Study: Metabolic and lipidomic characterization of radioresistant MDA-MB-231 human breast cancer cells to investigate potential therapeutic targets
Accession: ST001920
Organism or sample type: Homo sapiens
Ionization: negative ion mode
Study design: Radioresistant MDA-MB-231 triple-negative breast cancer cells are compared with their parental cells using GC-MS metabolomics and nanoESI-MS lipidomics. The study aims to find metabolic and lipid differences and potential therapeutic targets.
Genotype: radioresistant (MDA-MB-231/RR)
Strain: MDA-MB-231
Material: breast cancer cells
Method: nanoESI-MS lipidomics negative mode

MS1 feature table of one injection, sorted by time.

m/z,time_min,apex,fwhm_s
817.3,0.90,2.8e3,4
537.7,0.91,6.4e3,2
609.4,0.91,5.8e3,9
590.3,0.91,5.3e3,1
835.5,0.91,5.2e3,9
550.2,0.91,4.5e3,7
863.8,0.91,4.4e3,1
632.0,0.91,4.2e3,8
783.3,0.91,2.9e3,10
642.2,0.91,2.9e3,2
883.5,0.91,2.8e3,3
1036.6,0.91,2.7e3,5
598.0,0.91,3.9e3,15
810.5,0.91,3.7e3,8
1039.1,0.91,3.0e3,18
744.6,0.91,2.9e3,5
536.1,0.91,6.5e3,2
580.2,0.91,6.2e3,3
567.5,0.91,4.4e3,3
1068.6,0.91,3.4e3,10
791.4,0.91,3.2e3,5
1066.2,0.91,2.9e3,6
693.7,0.91,2.9e3,4
833.4,0.91,2.8e3,3
807.5,0.91,6.5e3,6
576.1,0.91,4.7e3,10
833.9,0.91,3.4e3,4
628.1,0.91,3.1e3,8
1060.9,0.91,2.9e3,8
569.1,0.91,2.9e3,14
607.0,0.91,6.1e3,3
614.1,0.91,4.9e3,9
818.6,0.91,4.7e3,2
611.5,0.91,4.5e3,5
511.1,0.91,3.8e3,8
776.6,0.91,3.8e3,7
624.1,0.91,3.0e3,9
510.0,0.91,2.7e3,8
536.5,0.92,6.6e3,1
834.3,0.92,4.0e3,14
